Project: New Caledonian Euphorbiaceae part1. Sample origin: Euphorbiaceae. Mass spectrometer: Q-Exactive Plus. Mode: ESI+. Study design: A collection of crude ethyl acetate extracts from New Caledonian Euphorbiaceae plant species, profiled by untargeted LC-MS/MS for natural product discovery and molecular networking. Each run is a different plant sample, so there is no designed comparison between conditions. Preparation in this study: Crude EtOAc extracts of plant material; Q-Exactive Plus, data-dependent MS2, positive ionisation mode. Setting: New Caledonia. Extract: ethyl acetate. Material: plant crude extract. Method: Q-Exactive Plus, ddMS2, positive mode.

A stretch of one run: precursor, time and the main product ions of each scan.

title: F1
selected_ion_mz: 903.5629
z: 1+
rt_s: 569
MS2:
69.071	6
83.086	6
465.231	12
466.236	11
491.205	21
492.207	18
493.258	17
501.231	17
502.236	10
503.247	81
504.253	21
505.223	7
517.222	6
518.229	11
519.240	28
520.246	17
521.257	40
522.259	6
523.234	7
534.226	5
537.252	78
538.259	90
539.263	12
547.235	36
548.240	13
551.226	9
563.231	6
564.234	11
565.246	100
566.250	32
579.261	12
581.281	10
606.250	9
607.257	23
625.267	10
626.269	6

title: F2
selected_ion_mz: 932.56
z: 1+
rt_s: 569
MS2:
69.071	11
475.209	13
491.202	7
501.232	28
502.229	12
503.250	36
504.255	15
513.229	8
519.242	18
520.244	16
529.226	14
530.231	11
531.240	33
532.245	15
534.226	7
537.253	15
538.258	12
547.236	100
548.239	60
549.246	11
557.218	17
558.221	11
559.233	8
565.245	21
566.247	9
575.229	45
576.235	23
579.263	9
593.237	7
603.223	10
604.226	6
607.257	43
608.261	23
625.264	7
635.251	22
636.252	15

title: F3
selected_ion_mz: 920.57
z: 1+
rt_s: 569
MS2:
63.996	50
69.071	22
239.155	20
267.149	27
268.156	27
269.164	25
311.294	34
501.227	19
503.252	49
504.253	31
517.227	32
518.225	20
519.243	32
535.229	23
536.236	23
537.242	18
547.237	100
548.240	52
549.254	27
552.271	24
553.277	35
563.227	37
564.233	36
579.265	33
580.258	22
591.223	25
595.252	18
597.239	24
598.244	29
607.258	53
608.262	34
613.268	34
614.271	29
623.249	21
641.261	42
642.263	18

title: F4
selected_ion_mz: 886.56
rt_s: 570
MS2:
459.217	7
475.210	11
477.225	5
485.234	21
486.204	5
502.237	4
503.245	37
513.229	5
515.245	32
521.260	12
531.240	100
541.224	8
547.234	13
548.241	10
549.250	24
550.257	5
559.234	53
591.260	33
609.271	13

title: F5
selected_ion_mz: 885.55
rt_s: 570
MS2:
475.210	12
477.220	5
487.211	5
491.203	9
501.229	21
502.237	8
503.244	70
519.239	6
521.260	11
529.224	6
534.226	12
535.266	5
547.234	100
548.241	14
549.250	16
579.260	27
589.247	4
607.255	33

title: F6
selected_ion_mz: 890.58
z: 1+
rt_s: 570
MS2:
460.220	9
461.225	7
476.213	11
477.216	11
478.223	7
485.234	13
486.240	27
487.246	24
503.244	18
504.249	37
505.253	31
515.243	19
516.248	38
517.252	33
522.264	12
523.267	11
531.241	36
532.244	100
533.247	96
534.250	19
542.228	9
543.231	9
549.248	12
550.253	29
551.258	27
552.261	8
559.235	17
560.238	51
561.241	55
562.245	12
591.260	9
592.265	29
593.267	32
594.270	7
610.274	13
611.277	13

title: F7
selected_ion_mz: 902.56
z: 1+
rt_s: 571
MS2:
69.071	6
465.229	10
475.208	6
491.202	24
492.208	15
493.218	6
493.260	7
499.216	9
501.231	22
503.249	73
505.220	8
517.224	15
518.231	15
519.240	37
520.247	8
521.260	30
523.237	6
527.207	7
529.223	19
530.231	7
535.239	9
536.245	9
537.251	57
538.259	63
547.234	32
551.225	6
563.228	17
564.236	16
565.245	100
566.250	10
579.263	8
581.282	6
606.248	7
607.258	17
623.251	7
625.265	8

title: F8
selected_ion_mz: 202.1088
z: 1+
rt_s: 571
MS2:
79.030	5
93.045	6
120.056	15
134.072	4
161.082	100
162.087	5
179.093	5
202.109	11

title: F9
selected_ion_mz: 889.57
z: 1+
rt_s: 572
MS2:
69.071	4
459.214	4
460.221	7
475.208	5
476.212	9
477.218	7
478.229	5
485.233	16
486.239	25
487.216	5
487.241	6
503.244	20
504.248	32
505.253	10
514.232	5
515.244	21
516.248	32
517.251	8
521.260	7
522.263	11
531.240	52
532.243	100
533.246	28
541.224	5
542.227	8
549.248	19
550.253	27
551.258	10
559.234	26
560.237	49
561.240	17
591.260	16
592.263	31
593.267	11
609.269	7
610.273	12

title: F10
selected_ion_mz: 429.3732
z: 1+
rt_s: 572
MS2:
57.071	19
71.086	15
81.070	7
85.102	9
95.086	8
109.101	4
149.096	11
163.112	18
165.091	100
166.094	5
175.112	6
177.091	15
191.107	15
201.128	4
205.122	15
219.138	6

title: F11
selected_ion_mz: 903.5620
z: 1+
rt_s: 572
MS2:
69.070	5
451.212	7
465.229	11
466.238	10
476.256	4
477.261	5
491.201	10
492.208	12
493.266	14
494.266	10
501.230	11
502.237	8
503.245	80
504.249	20
519.240	17
520.245	9
521.256	36
522.263	9
523.232	8
531.234	5
534.226	4
536.237	6
537.250	78
538.257	100
539.262	15
547.234	33
548.238	12
564.232	7
565.244	88
566.248	26
579.259	9
581.278	11
606.242	5
607.254	21
608.251	5
625.264	14

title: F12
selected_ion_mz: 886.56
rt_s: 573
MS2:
459.217	7
475.210	10
477.227	5
485.233	23
486.202	5
503.244	35
513.229	5
515.244	33
521.260	12
531.239	100
541.223	9
547.233	9
548.241	9
549.249	26
550.257	4
559.234	54
591.260	34
609.270	13

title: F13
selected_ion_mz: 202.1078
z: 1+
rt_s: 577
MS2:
93.045	6
120.055	18
121.063	4
134.071	4
161.081	100
162.087	4
179.092	6
202.108	13

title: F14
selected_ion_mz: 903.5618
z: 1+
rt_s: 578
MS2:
69.070	6
81.070	4
451.212	7
465.225	14
466.234	9
475.212	9
491.209	9
492.202	4
493.263	13
494.263	9
501.227	7
503.244	80
504.249	17
519.237	20
520.241	9
521.254	43
522.258	7
523.234	8
536.236	8
537.248	100
538.256	95
539.260	14
547.232	30
548.237	10
565.244	79
566.247	25
579.256	12
581.266	7
607.258	21
625.264	22

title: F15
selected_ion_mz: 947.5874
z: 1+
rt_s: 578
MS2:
507.237	7
535.232	14
536.241	9
537.242	5
547.229	5
548.234	7
549.245	7
567.258	11
568.263	4
595.254	17
596.257	6
608.252	5
609.269	100
610.273	20
668.282	27
669.290	99
670.294	14

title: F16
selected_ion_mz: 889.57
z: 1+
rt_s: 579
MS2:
69.070	5
83.086	4
460.221	9
475.209	5
476.209	8
477.214	6
478.228	5
485.233	17
486.239	25
487.214	5
503.243	21
504.248	30
505.252	11
514.231	7
515.242	23
516.248	30
517.251	8
521.255	9
522.262	11
531.239	57
532.242	100
533.245	28
537.239	5
542.228	7
548.237	4
549.247	19
550.252	29
551.259	11
559.234	31
560.237	48
561.240	18
591.259	15
592.264	29
593.265	10
609.270	9
610.272	14

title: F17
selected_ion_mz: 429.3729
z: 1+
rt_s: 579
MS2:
57.071	18
71.086	13
81.070	5
85.102	7
95.086	6
109.101	4
149.096	11
163.112	16
164.083	9
165.091	100
166.094	5
175.112	6
177.091	11
191.106	12
205.122	13
219.138	5

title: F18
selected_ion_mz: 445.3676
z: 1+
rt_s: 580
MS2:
55.055	25
57.071	75
67.055	19
69.070	72
71.086	52
81.070	47
83.086	64
85.101	24
93.070	23
95.086	45
97.102	50
107.086	28
109.101	24
111.080	9
111.117	19
121.101	18
123.117	6
125.059	7
135.080	6
135.117	16
137.060	35
139.075	100
149.096	8
149.133	20
151.076	34
163.148	5
165.055	23
165.092	29
177.091	19
179.071	9
179.106	7
189.127	7
193.086	5
193.121	6
417.372	15
445.367	5

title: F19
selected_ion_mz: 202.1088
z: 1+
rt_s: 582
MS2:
79.030	4
93.045	5
120.056	14
121.064	4
161.082	100
162.088	5
179.093	7
202.109	12

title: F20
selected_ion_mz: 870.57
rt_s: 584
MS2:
459.218	17
460.224	8
492.252	4
519.239	9
531.239	6
532.245	4
533.255	100
592.268	36
593.276	96

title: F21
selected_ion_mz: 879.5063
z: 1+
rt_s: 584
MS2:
459.217	8
461.236	6
473.231	8
487.252	5
515.246	7
547.275	4
575.264	15
819.484	100
820.488	32
879.505	92

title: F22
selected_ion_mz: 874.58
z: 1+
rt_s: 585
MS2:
459.218	5
460.222	14
461.227	14
462.233	8
520.242	5
521.246	6
533.255	32
534.258	89
535.261	85
536.264	18
592.267	7
593.273	39
594.278	100
595.282	94
596.285	24

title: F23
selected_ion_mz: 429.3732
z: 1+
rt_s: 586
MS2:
57.071	15
69.070	4
71.086	12
81.070	5
85.102	6
95.086	6
149.096	9
163.112	12
164.083	11
165.091	100
166.094	5
175.112	5
177.091	11
191.107	13
205.122	13
219.138	4

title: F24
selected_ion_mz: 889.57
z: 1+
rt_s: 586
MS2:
460.222	11
475.210	18
476.215	33
477.221	20
478.227	15
485.234	14
486.240	23
503.244	50
504.248	78
505.255	23
515.245	19
516.248	34
518.230	11
521.260	23
522.263	34
523.267	11
531.240	56
532.243	100
533.247	32
536.239	13
537.244	11
548.240	12
549.249	57
550.254	88
551.258	45
559.234	32
560.237	61
561.241	19
564.269	10
578.249	13
591.260	28
592.264	59
593.266	22
609.270	43
610.274	73
611.278	26

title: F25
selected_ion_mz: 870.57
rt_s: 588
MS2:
459.217	16
460.224	8
492.252	4
519.238	8
531.239	6
532.245	5
533.255	100
592.268	36
593.275	96

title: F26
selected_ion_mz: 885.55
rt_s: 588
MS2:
69.070	6
475.208	17
476.213	5
477.226	6
487.214	5
491.199	5
501.230	16
502.232	5
503.246	44
505.220	4
519.242	10
520.249	6
521.261	9
529.224	5
531.241	7
534.225	8
535.227	11
546.226	8
547.234	100
548.240	20
549.250	32
575.229	9
579.262	16
593.237	5
606.247	6
607.255	36
608.262	28

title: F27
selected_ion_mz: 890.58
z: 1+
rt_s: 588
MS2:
476.214	35
477.218	35
478.225	21
486.238	21
487.247	18
503.243	40
504.247	87
505.251	70
506.255	14
515.242	15
516.248	34
517.251	35
521.259	14
522.263	36
523.265	34
531.239	33
532.242	99
533.245	88
534.250	23
537.243	19
549.247	47
550.252	100
551.256	97
552.261	36
559.233	18
560.237	53
561.240	58
578.246	14
579.251	15
592.263	51
593.266	59
594.265	18
609.269	25
610.273	76
611.277	83
612.280	22

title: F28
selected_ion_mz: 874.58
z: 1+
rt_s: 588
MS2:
459.217	6
460.221	14
461.225	13
462.232	7
520.241	5
521.245	5
533.255	32
534.258	89
535.261	83
536.264	18
592.266	7
593.273	41
594.277	100
595.281	94
596.284	24

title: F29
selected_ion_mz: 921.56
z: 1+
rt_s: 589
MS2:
239.154	11
267.149	12
475.210	24
476.215	39
477.224	28
519.245	15
520.247	20
521.242	15
522.213	12
534.219	13
535.233	34
536.237	52
537.243	22
547.234	31
548.238	63
549.248	63
550.253	75
551.258	23
564.228	14
565.243	12
566.246	16
575.228	12
576.234	18
579.261	15
580.269	24
581.247	21
582.244	22
593.236	14
594.243	20
596.259	12
607.255	26
608.260	94
609.265	100
610.269	36
614.273	14
642.263	13

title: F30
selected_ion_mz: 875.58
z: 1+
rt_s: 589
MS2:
460.222	9
461.225	14
462.231	10
463.235	5
494.259	4
521.245	5
522.248	4
533.254	15
534.258	56
535.261	85
536.263	60
537.267	10
593.272	16
594.277	58
595.281	100
596.284	71
597.290	12

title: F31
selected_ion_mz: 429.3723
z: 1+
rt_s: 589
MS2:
57.071	19
69.070	4
71.086	15
81.070	6
85.102	8
95.086	6
149.096	11
163.112	14
164.083	6
165.091	100
166.094	5
175.112	7
177.091	14
191.106	13
205.122	15
219.138	4
415.150	10

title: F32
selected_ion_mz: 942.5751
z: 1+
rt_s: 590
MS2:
69.070	9
459.217	66
460.223	46
461.231	12
475.212	39
476.216	11
492.256	22
501.226	9
503.252	21
505.222	29
506.226	9
519.243	70
520.248	29
531.239	93
532.247	29
533.258	89
534.263	15
535.232	50
536.235	12
547.233	63
548.235	17
549.251	36
560.242	14
563.227	12
565.242	14
575.226	22
577.247	15
579.221	66
580.223	13
581.238	12
591.261	39
592.268	100
593.249	24
607.254	31
608.263	93
609.267	17

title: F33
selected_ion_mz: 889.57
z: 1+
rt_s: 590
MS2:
475.209	17
476.215	32
477.218	21
478.228	16
485.233	13
486.240	21
503.243	56
504.247	88
505.253	22
515.243	22
516.247	35
518.226	11
521.259	21
522.263	36
523.266	13
531.239	55
532.242	96
533.246	34
536.237	20
537.242	13
548.241	14
549.248	67
550.253	100
551.258	45
559.233	31
560.236	56
561.241	18
564.269	14
577.243	11
578.248	16
591.259	28
592.263	64
593.266	22
609.268	43
610.273	84
611.276	28

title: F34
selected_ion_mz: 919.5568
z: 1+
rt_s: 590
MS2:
69.070	9
239.154	9
267.148	9
447.219	8
475.212	38
476.220	16
477.229	14
517.220	8
519.244	17
520.251	9
521.220	12
533.214	12
534.229	11
535.234	52
536.242	16
537.242	8
547.234	51
548.240	29
549.249	81
550.253	16
553.239	8
563.226	14
565.246	19
567.223	10
575.227	20
579.264	27
580.264	13
581.240	29
593.239	19
595.258	9
607.255	62
608.262	100
609.268	23
613.265	12
623.249	14
641.258	12

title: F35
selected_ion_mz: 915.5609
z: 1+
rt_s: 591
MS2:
69.070	7
459.216	14
460.220	5
475.206	8
476.218	7
477.226	4
485.232	4
487.253	6
503.246	13
504.254	5
515.245	5
519.233	11
520.248	5
531.239	100
532.243	24
533.255	13
535.233	11
548.241	9
549.249	62
550.253	14
559.233	8
563.266	5
577.244	56
578.249	12
590.250	4
591.260	62
592.265	23
593.278	4
607.252	4
608.263	22
609.270	45
610.272	8
637.264	20

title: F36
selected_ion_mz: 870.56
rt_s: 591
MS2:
459.217	20
460.224	10
492.252	5
519.239	12
531.239	11
532.244	6
533.254	100
591.260	5
592.267	37
593.275	90

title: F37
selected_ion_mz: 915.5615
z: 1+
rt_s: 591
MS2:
69.070	8
459.216	16
460.222	10
475.208	10
476.215	12
477.222	6
487.251	7
503.248	15
504.252	8
515.244	6
519.235	9
520.245	5
521.248	5
531.239	100
532.243	63
533.252	23
534.262	6
535.232	11
536.239	9
548.239	10
549.249	71
550.253	35
559.233	6
560.235	4
563.266	6
577.244	60
578.248	37
591.260	59
592.264	44
593.271	14
607.258	5
608.262	23
609.269	57
610.274	27
637.265	18
638.271	15

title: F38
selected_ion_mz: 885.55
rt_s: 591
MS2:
69.070	5
475.208	17
476.213	5
477.224	7
491.202	6
501.230	17
502.241	7
503.246	52
519.243	11
520.250	4
521.261	8
529.225	5
530.232	4
531.240	7
533.213	5
534.225	9
535.229	13
546.227	7
547.234	100
548.239	21
549.250	32
575.228	10
579.263	18
593.238	5
606.247	7
607.255	36
608.262	24

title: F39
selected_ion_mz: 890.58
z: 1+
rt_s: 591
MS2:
476.214	27
477.218	31
478.224	20
486.238	19
487.246	13
503.243	38
504.247	74
505.251	62
515.240	15
516.247	33
517.251	31
521.259	16
522.262	36
523.266	31
531.239	29
532.242	88
533.245	82
534.251	20
536.237	14
537.241	18
549.247	45
550.252	100
551.257	96
552.261	32
559.233	17
560.237	50
561.240	53
579.250	16
591.259	16
592.263	45
593.266	58
594.268	15
609.269	24
610.273	73
611.276	85
612.280	20

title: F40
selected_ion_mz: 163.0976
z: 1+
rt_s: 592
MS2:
54.035	90
80.037	8
81.045	58
95.061	11
97.076	6
121.064	10
122.071	100
123.079	5
136.087	58
140.082	4
163.098	84
